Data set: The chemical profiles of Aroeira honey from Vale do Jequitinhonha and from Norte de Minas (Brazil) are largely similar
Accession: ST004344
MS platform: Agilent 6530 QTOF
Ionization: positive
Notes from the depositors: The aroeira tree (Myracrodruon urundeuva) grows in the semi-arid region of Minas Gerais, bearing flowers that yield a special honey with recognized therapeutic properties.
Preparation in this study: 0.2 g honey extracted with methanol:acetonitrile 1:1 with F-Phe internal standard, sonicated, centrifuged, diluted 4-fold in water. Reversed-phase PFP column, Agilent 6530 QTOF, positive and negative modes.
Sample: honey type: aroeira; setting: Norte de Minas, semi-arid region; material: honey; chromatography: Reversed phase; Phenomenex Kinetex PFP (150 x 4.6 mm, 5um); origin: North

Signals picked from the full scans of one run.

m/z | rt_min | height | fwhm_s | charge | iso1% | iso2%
307.062 | 2.40 | 4.0e3 | 4 | - | - | -
187.018 | 2.40 | 4.0e3 | 3 | - | - | -
265.051 | 2.40 | 3.9e3 | 2 | - | - | -
290.124 | 2.40 | 3.7e3 | 4 | - | - | -
252.108 | 2.40 | 3.4e3 | 4 | - | - | -
144.021 | 2.40 | 3.4e3 | 2 | - | - | -
201.046 | 2.40 | 3.4e3 | 4 | - | - | -
126.949 | 2.40 | 2.7e3 | 5 | - | - | -
216.088 | 2.40 | 2.6e3 | 8 | - | - | -
229.029 | 2.40 | 2.6e3 | 3 | - | - | -
205.030 | 2.40 | 2.1e3 | 2 | - | - | -
140.023 | 2.40 | 2.0e3 | 5 | - | - | -
202.106 | 2.40 | 2.0e3 | 4 | - | - | -
114.056 | 2.40 | 1.9e3 | 14 | - | - | -
277.049 | 2.40 | 1.9e3 | 4 | - | - | -
174.076 | 2.40 | 1.8e3 | 3 | - | - | -
428.209 | 2.40 | 1.8e3 | 3 | - | - | -
236.991 | 2.40 | 1.6e3 | 4 | - | - | -
458.187 | 2.40 | 1.5e3 | 4 | - | - | -
170.085 | 2.40 | 1.3e3 | 4 | - | - | -
156.958 | 2.40 | 1.3e3 | 5 | - | - | -
396.151 | 2.40 | 1.3e3 | 4 | - | - | -
208.040 | 2.40 | 1.0e3 | 3 | - | - | -
178.965 | 2.40 | 1.0e3 | 4 | - | - | -
232.082 | 2.41 | 4.6e3 | 3 | - | - | -
161.029 | 2.41 | 4.2e3 | 5 | - | - | -
250.128 | 2.41 | 3.2e3 | 5 | - | - | -
102.056 | 2.41 | 3.0e3 | 3 | - | - | -
220.082 | 2.41 | 2.7e3 | 3 | - | - | -
124.992 | 2.41 | 2.7e3 | 7 | - | - | -
449.003 | 2.41 | 2.6e3 | 4 | - | - | -
198.968 | 2.41 | 2.5e3 | 4 | - | - | -
131.018 | 2.41 | 2.2e3 | 8 | - | - | -
185.030 | 2.41 | 2.1e3 | 3 | - | - | -
167.027 | 2.41 | 1.9e3 | 3 | - | - | -
126.021 | 2.41 | 1.6e3 | 2 | - | - | -
405.049 | 2.41 | 1.6e3 | 5 | - | - | -
171.023 | 2.41 | 1.3e3 | 3 | - | - | -
172.974 | 2.41 | 1.1e3 | 4 | - | - | -
542.152 | 2.41 | 4.0e3 | 2 | - | - | -
759.162 | 2.41 | 3.7e3 | 2 | - | - | -
261.030 | 2.41 | 3.6e3 | 3 | - | - | -
259.092 | 2.41 | 3.2e3 | 4 | - | - | -
775.135 | 2.41 | 3.2e3 | 2 | - | - | -
433.019 | 2.41 | 2.6e3 | 3 | - | - | -
245.051 | 2.41 | 2.1e3 | 4 | - | - | -
186.076 | 2.41 | 2.1e3 | 3 | - | - | -
738.153 | 2.41 | 2.0e3 | 2 | - | - | -
305.073 | 2.41 | 2.0e3 | 3 | - | - | -
132.065 | 2.41 | 2.0e3 | 5 | - | - | -
349.069 | 2.41 | 1.4e3 | 3 | - | - | -
704.213 | 2.42 | 4.2e3 | 2 | 2 | 57 | -
776.234 | 2.42 | 2.8e3 | 4 | 2 | 66 | -
622.173 | 2.42 | 2.6e3 | 2 | 2 | 69 | -
173.030 | 2.42 | 2.0e3 | 5 | - | - | -
290.077 | 2.42 | 1.9e3 | 4 | - | - | -
729.155 | 2.42 | 1.8e3 | 2 | - | - | -
784.220 | 2.42 | 1.6e3 | 3 | - | - | -
369.086 | 2.42 | 1.5e3 | 3 | - | - | -
277.104 | 2.42 | 1.4e3 | 5 | - | - | -
1028.823 | 2.42 | 1.0e3 | 2 | - | - | -
270.065 | 2.43 | 3.5e3 | 3 | - | - | -
110.013 | 2.43 | 1.5e3 | 8 | - | - | -
160.001 | 2.43 | 1.4e3 | 5 | - | - | -
649.218 | 2.44 | 2.5e3 | 7 | - | - | -
152.024 | 2.44 | 2.4e3 | 5 | - | - | -
140.987 | 2.44 | 2.1e3 | 3 | - | - | -
487.170 | 2.45 | 2.4e3 | 7 | - | - | -
938.289 | 2.45 | 1.7e3 | 3 | - | - | -
205.057 | 2.46 | 4.5e3 | 5 | - | - | -
182.997 | 2.46 | 3.5e3 | 8 | - | - | -
522.202 | 2.46 | 2.7e3 | 4 | - | - | -
266.123 | 2.46 | 2.4e3 | 10 | - | - | -
102.091 | 2.46 | 2.1e3 | 3 | - | - | -
1019.315 | 2.46 | 1.1e3 | 3 | 2 | 67 | -
848.758 | 2.46 | 1.0e3 | 2 | - | - | -
263.061 | 2.46 | 3.6e3 | 5 | - | - | -
176.093 | 2.46 | 3.1e3 | 3 | - | - | -
146.023 | 2.46 | 3.0e3 | 8 | - | - | -
198.970 | 2.46 | 1.8e3 | 5 | - | - | -
577.107 | 2.46 | 1.7e3 | 4 | - | - | -
101.008 | 2.46 | 1.7e3 | 8 | - | - | -
516.662 | 2.46 | 1.2e3 | 5 | - | - | -
345.060 | 2.46 | 1.1e3 | 3 | - | - | -
125.024 | 2.47 | 4.4e3 | 8 | - | - | -
515.145 | 2.47 | 3.8e3 | 3 | 2 | 49 | -
264.077 | 2.47 | 3.0e3 | 4 | - | - | -
129.053 | 2.47 | 2.6e3 | 8 | - | - | -
605.678 | 2.47 | 2.6e3 | 6 | - | - | -
434.619 | 2.47 | 2.2e3 | 4 | - | - | -
344.086 | 2.47 | 2.1e3 | 6 | - | - | -
280.052 | 2.47 | 1.8e3 | 5 | - | - | -
677.195 | 2.47 | 1.7e3 | 5 | - | - | -
425.113 | 2.47 | 1.5e3 | 4 | - | - | -
256.082 | 2.47 | 1.3e3 | 4 | - | - | -
587.161 | 2.47 | 1.2e3 | 3 | - | - | -
651.152 | 2.47 | 1.0e3 | 5 | - | - | -
137.060 | 2.48 | 4.6e3 | 6 | - | - | -
757.240 | 2.48 | 4.4e3 | 5 | - | - | -
195.066 | 2.48 | 3.9e3 | 5 | - | - | -
